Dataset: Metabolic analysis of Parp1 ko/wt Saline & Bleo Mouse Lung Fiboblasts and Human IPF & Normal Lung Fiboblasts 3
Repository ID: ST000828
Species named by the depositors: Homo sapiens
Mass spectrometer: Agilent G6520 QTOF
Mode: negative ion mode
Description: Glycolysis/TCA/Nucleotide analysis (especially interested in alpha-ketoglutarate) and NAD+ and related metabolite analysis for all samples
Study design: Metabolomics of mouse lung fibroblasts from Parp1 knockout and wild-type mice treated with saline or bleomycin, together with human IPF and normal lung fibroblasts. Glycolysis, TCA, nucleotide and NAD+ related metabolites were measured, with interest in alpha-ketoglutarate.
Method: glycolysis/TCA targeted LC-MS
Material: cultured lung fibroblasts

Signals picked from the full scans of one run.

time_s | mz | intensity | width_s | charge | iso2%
1947 | 192.956 | 5.9e2 | 19 | - | -
1947 | 312.911 | 5.6e2 | 8 | - | -
1947 | 724.496 | 5.6e2 | 13 | - | -
1948 | 265.146 | 5.7e2 | 22 | - | -
1949 | 305.017 | 7.8e2 | 7 | - | -
1949 | 325.016 | 6.3e2 | 11 | - | -
1950 | 151.052 | 9.0e2 | 32 | - | -
1950 | 299.003 | 8.4e2 | 7 | - | -
1951 | 232.925 | 1.5e3 | 16 | - | -
1951 | 423.086 | 7.0e2 | 48 | - | -
1951 | 709.942 | 7.0e2 | 140 | - | -
1951 | 288.909 | 6.6e2 | 20 | - | -
1951 | 316.064 | 6.5e2 | 12 | - | -
1952 | 303.229 | 6.7e2 | 44 | - | -
1952 | 380.985 | 5.7e2 | 9 | - | -
1953 | 174.989 | 8.2e2 | 16 | - | -
1954 | 435.082 | 8.6e2 | 66 | - | -
1955 | 150.934 | 7.9e2 | 18 | - | -
1955 | 250.038 | 6.9e2 | 36 | - | -
1955 | 293.173 | 6.2e2 | 11 | - | -
1958 | 357.927 | 8.1e2 | 9 | - | -
1958 | 183.004 | 7.4e2 | 29 | - | -
1958 | 724.484 | 6.6e2 | 18 | - | -
1959 | 113.020 | 8.7e2 | 29 | - | -
1959 | 417.069 | 6.8e2 | 12 | - | -
1959 | 177.034 | 6.4e2 | 7 | - | -
1960 | 171.101 | 8.9e2 | 12 | - | -
1960 | 345.089 | 7.7e2 | 32 | - | -
1960 | 209.065 | 6.8e2 | 6 | - | -
1960 | 982.275 | 6.5e2 | 5 | - | -
1960 | 173.957 | 6.2e2 | 16 | - | -
1960 | 136.930 | 5.6e2 | 6 | - | -
1961 | 129.091 | 1.0e3 | 5 | - | -
1961 | 138.018 | 6.9e2 | 10 | - | -
1961 | 150.937 | 5.7e2 | 7 | - | -
1962 | 194.905 | 1.2e3 | 34 | - | -
1963 | 223.019 | 8.9e2 | 59 | - | -
1963 | 174.954 | 7.3e2 | 27 | - | -
1963 | 725.511 | 6.7e2 | 29 | - | -
1963 | 828.988 | 6.3e2 | 54 | - | -
1964 | 211.063 | 6.2e2 | 46 | - | -
1966 | 258.921 | 1.3e3 | 24 | - | -
1966 | 339.026 | 6.3e2 | 18 | - | -
1967 | 968.995 | 6.1e2 | 38 | - | -
1969 | 150.932 | 8.5e2 | 25 | - | -
1969 | 340.994 | 7.0e2 | 13 | - | -
1969 | 1080.007 | 5.9e2 | 75 | - | -
1969 | 1006.978 | 5.8e2 | 33 | - | -
1969 | 265.150 | 5.7e2 | 9 | - | -
1970 | 725.520 | 6.7e2 | 7 | - | -
1970 | 262.061 | 6.3e2 | 22 | - | -
1971 | 269.246 | 9.0e2 | 37 | - | -
1971 | 305.018 | 8.2e2 | 4 | - | -
1972 | 469.942 | 5.9e2 | 71 | - | -
1973 | 116.974 | 1.2e3 | 15 | - | -
1973 | 150.937 | 7.0e2 | 15 | - | -
1974 | 121.033 | 1.0e3 | 17 | - | -
1974 | 286.104 | 6.2e2 | 59 | - | -
1974 | 242.177 | 5.8e2 | 9 | - | -
1974 | 1005.001 | 5.6e2 | 26 | - | -
1975 | 316.059 | 6.9e2 | 15 | - | -
1975 | 173.954 | 6.2e2 | 11 | - | -
1976 | 235.180 | 1.3e3 | 89 | - | -
1977 | 281.249 | 1.4e3 | 22 | - | -
1977 | 417.075 | 7.0e2 | 18 | - | -
1977 | 357.928 | 6.4e2 | 7 | - | -
1977 | 279.231 | 5.8e2 | 10 | - | -
1978 | 725.506 | 6.4e2 | 10 | - | -
1979 | 234.004 | 5.9e2 | 10 | - | -
1981 | 274.051 | 1.1e3 | 62 | - | -
1981 | 177.040 | 7.7e2 | 31 | - | -
1981 | 982.295 | 7.0e2 | 8 | - | -
1981 | 174.988 | 6.1e2 | 6 | - | -
1982 | 232.925 | 1.3e3 | 8 | - | -
1983 | 195.029 | 7.4e2 | 11 | - | -
1983 | 288.909 | 6.7e2 | 27 | - | -
1985 | 357.930 | 7.7e2 | 6 | - | -
1985 | 724.983 | 7.4e2 | 34 | - | -
1985 | 757.979 | 7.4e2 | 104 | - | -
1985 | 293.180 | 7.2e2 | 14 | - | -
1985 | 209.067 | 6.8e2 | 29 | - | -
1986 | 715.972 | 8.4e2 | 64 | - | -
1986 | 262.062 | 8.1e2 | 25 | - | -
1986 | 136.933 | 6.3e2 | 16 | - | -
1987 | 263.053 | 1.4e3 | 72 | - | -
1987 | 299.001 | 1.1e3 | 47 | - | -
1987 | 305.019 | 9.7e2 | 21 | - | -
1988 | 277.050 | 5.9e2 | 10 | - | -
1989 | 856.979 | 1.6e3 | 281 | - | -
1989 | 249.974 | 6.6e2 | 71 | - | -
1990 | 142.019 | 6.8e2 | 22 | - | -
1992 | 286.911 | 1.0e3 | 114 | - | -
1992 | 253.214 | 9.6e2 | 13 | - | -
1992 | 199.168 | 7.4e2 | 34 | - | -
1992 | 312.908 | 6.3e2 | 7 | - | -
1993 | 288.903 | 6.3e2 | 7 | - | -
1993 | 305.249 | 5.8e2 | 37 | - | -
1994 | 232.923 | 1.6e3 | 16 | - | -
1994 | 347.012 | 7.4e2 | 7 | - | -
1994 | 608.101 | 6.7e2 | 47 | - | -
1994 | 225.080 | 6.0e2 | 20 | - | -
1995 | 94.924 | 5.8e2 | 23 | - | -
1996 | 174.989 | 8.6e2 | 56 | - | -
1996 | 250.039 | 6.4e2 | 17 | - | -
1996 | 593.979 | 6.2e2 | 18 | - | -
1997 | 121.034 | 1.0e3 | 13 | - | -
1997 | 234.004 | 5.6e2 | 13 | - | -
2000 | 1008.000 | 9.7e2 | 73 | - | -
2000 | 796.019 | 9.2e2 | 99 | - | -
2002 | 195.029 | 5.6e2 | 12 | - | -
2003 | 978.975 | 1.3e3 | 67 | - | -
2003 | 603.955 | 8.6e2 | 37 | - | -
2003 | 347.006 | 8.5e2 | 19 | - | -
2004 | 1046.007 | 9.5e2 | 110 | - | -
2004 | 325.022 | 7.0e2 | 12 | - | -
2005 | 897.019 | 1.0e3 | 86 | - | -
2005 | 715.977 | 8.8e2 | 11 | - | -
2005 | 183.005 | 8.1e2 | 30 | - | -
2006 | 113.023 | 6.5e2 | 14 | - | -
2007 | 271.157 | 7.5e2 | 13 | - | -
2007 | 339.030 | 6.4e2 | 26 | - | -
2008 | 174.955 | 6.9e2 | 40 | - | -
2009 | 593.973 | 6.1e2 | 22 | - | -
2010 | 724.479 | 7.8e2 | 10 | 2 | -
2010 | 312.907 | 7.2e2 | 62 | - | -
2010 | 242.174 | 6.0e2 | 14 | - | -
2012 | 387.019 | 8.5e2 | 18 | - | -
2012 | 828.988 | 7.1e2 | 34 | - | -
2012 | 201.033 | 5.9e2 | 11 | - | -
2013 | 305.247 | 1.1e3 | 11 | - | -
2013 | 171.101 | 7.6e2 | 35 | - | -
2013 | 152.936 | 6.3e2 | 14 | - | -
2014 | 121.034 | 1.1e3 | 8 | - | -
2014 | 269.242 | 7.3e2 | 11 | - | -
2016 | 176.986 | 9.3e2 | 7 | - | -
2016 | 989.011 | 5.8e2 | 14 | - | -
2018 | 725.519 | 9.5e2 | 25 | - | -
2018 | 1177.238 | 6.1e2 | 24 | - | -
2018 | 909.996 | 6.1e2 | 17 | - | -
2019 | 199.168 | 8.5e2 | 37 | - | -
2022 | 985.001 | 6.2e2 | 12 | - | -
2022 | 909.052 | 6.1e2 | 50 | - | -
2023 | 177.038 | 8.0e2 | 31 | - | -
2024 | 279.230 | 8.3e2 | 5 | - | -
2024 | 984.988 | 6.0e2 | 10 | - | -
2025 | 235.182 | 9.6e2 | 19 | - | -
2025 | 725.504 | 6.4e2 | 10 | - | -
2026 | 347.004 | 6.6e2 | 22 | - | -
2026 | 339.027 | 5.6e2 | 13 | - | -
2027 | 417.072 | 8.1e2 | 58 | - | -
2028 | 194.905 | 1.3e3 | 34 | - | -
2028 | 116.971 | 1.3e3 | 95 | - | -
2028 | 293.178 | 8.6e2 | 59 | - | -
2028 | 211.068 | 5.7e2 | 8 | - | -
2029 | 593.980 | 5.9e2 | 36 | - | -
2029 | 136.931 | 5.8e2 | 14 | - | -
2030 | 325.017 | 7.9e2 | 27 | - | -
2030 | 999.016 | 5.9e2 | 10 | - | -
2030 | 265.145 | 5.8e2 | 21 | - | -
2031 | 208.072 | 1.2e3 | 12 | - | -
2031 | 1007.998 | 1.1e3 | 41 | - | -
2031 | 183.003 | 6.9e2 | 52 | - | -
2031 | 449.098 | 5.8e2 | 28 | - | -
2032 | 150.933 | 7.4e2 | 31 | - | -
2032 | 269.244 | 6.8e2 | 18 | - | -
2032 | 173.957 | 6.3e2 | 126 | - | -
2033 | 299.004 | 9.7e2 | 17 | - | -
2033 | 709.941 | 6.4e2 | 92 | - | -
2035 | 209.068 | 8.0e2 | 27 | - | -
2035 | 286.104 | 5.7e2 | 7 | - | -
2036 | 347.009 | 6.2e2 | 10 | - | -
2038 | 248.043 | 1.4e3 | 37 | - | -
2038 | 121.033 | 1.0e3 | 15 | - | -
2038 | 325.015 | 8.0e2 | 15 | - | -
2038 | 150.936 | 7.2e2 | 7 | - | -
2038 | 341.003 | 6.0e2 | 9 | - | -
2039 | 978.977 | 8.5e2 | 22 | - | -
2040 | 194.904 | 1.1e3 | 18 | - | -
2041 | 225.078 | 7.3e2 | 16 | - | -
2042 | 248.042 | 1.5e3 | 52 | - | -
2042 | 357.929 | 9.9e2 | 34 | - | -
2042 | 305.017 | 8.2e2 | 10 | - | -
2042 | 469.938 | 8.0e2 | 10 | - | -
2042 | 279.232 | 5.6e2 | 12 | - | -
2043 | 171.102 | 8.8e2 | 24 | - | -
2046 | 603.959 | 9.3e2 | 46 | - | -
2046 | 305.246 | 8.4e2 | 10 | - | -
2046 | 1090.028 | 7.3e2 | 9 | - | -
2046 | 387.016 | 6.5e2 | 35 | - | -
2046 | 984.993 | 5.7e2 | 10 | - | -
2047 | 208.071 | 1.5e3 | 35 | - | -
2047 | 194.907 | 1.2e3 | 8 | - | -
2049 | 305.021 | 8.8e2 | 14 | - | -
2052 | 116.072 | 6.3e2 | 37 | - | -
2053 | 435.082 | 9.1e2 | 98 | - | -
2053 | 223.019 | 6.8e2 | 8 | - | -
2053 | 181.000 | 6.0e2 | 9 | - | -
2054 | 130.087 | 7.2e2 | 71 | - | -
2055 | 121.032 | 1.1e3 | 21 | - | -
2056 | 194.905 | 1.2e3 | 33 | - | -
2056 | 150.936 | 7.6e2 | 12 | - | -
2057 | 210.932 | 1.3e3 | 6 | - | -
2057 | 725.514 | 6.7e2 | 29 | - | -
2057 | 250.038 | 6.2e2 | 10 | - | -
2061 | 994.037 | 6.7e2 | 13 | - | -
2062 | 249.972 | 6.4e2 | 7 | - | -
2064 | 232.923 | 1.5e3 | 23 | - | -
2064 | 152.933 | 7.4e2 | 28 | - | -
2064 | 286.100 | 6.8e2 | 15 | - | -
2066 | 271.155 | 6.9e2 | 52 | - | -
2067 | 978.976 | 1.0e3 | 30 | - | -
2067 | 316.059 | 6.3e2 | 18 | - | -
2067 | 1036.056 | 5.7e2 | 16 | - | -
2068 | 1092.134 | 6.3e2 | 21 | - | -
2069 | 130.085 | 8.5e2 | 25 | - | -
2069 | 177.037 | 7.0e2 | 8 | - | -
2070 | 176.991 | 9.1e2 | 14 | - | -
2070 | 796.014 | 8.9e2 | 15 | - | -
2070 | 174.989 | 8.2e2 | 40 | - | -
2070 | 249.974 | 8.1e2 | 5 | - | -
2070 | 136.934 | 7.3e2 | 16 | - | -
2070 | 312.903 | 5.8e2 | 10 | - | -
2071 | 176.987 | 1.1e3 | 166 | - | -
2071 | 897.011 | 9.6e2 | 5 | - | -
2071 | 715.972 | 8.5e2 | 71 | - | -
2071 | 603.954 | 7.2e2 | 16 | - | -
2071 | 840.001 | 5.6e2 | 13 | - | -
2072 | 223.020 | 8.7e2 | 22 | - | -
2072 | 325.013 | 6.0e2 | 15 | - | -
2073 | 181.006 | 6.2e2 | 21 | - | -
2073 | 968.994 | 5.6e2 | 22 | - | -
2074 | 183.006 | 7.7e2 | 13 | - | -
2075 | 305.019 | 1.0e3 | 22 | - | -
2075 | 150.933 | 8.2e2 | 21 | - | -
2075 | 299.005 | 7.8e2 | 15 | - | -
2075 | 142.020 | 5.6e2 | 33 | - | -
2076 | 274.051 | 1.2e3 | 83 | - | -
2076 | 867.005 | 5.6e2 | 8 | 1 | -
2077 | 286.099 | 5.9e2 | 7 | - | -
2079 | 435.079 | 9.3e2 | 10 | - | -
2083 | 271.160 | 6.6e2 | 18 | - | -
2084 | 177.035 | 7.6e2 | 12 | - | -
2084 | 312.907 | 7.2e2 | 17 | - | -
2085 | 199.171 | 6.5e2 | 27 | - | -
2086 | 121.032 | 1.2e3 | 16 | - | -
2091 | 305.015 | 8.3e2 | 16 | - | -
2092 | 715.969 | 6.9e2 | 8 | - | -
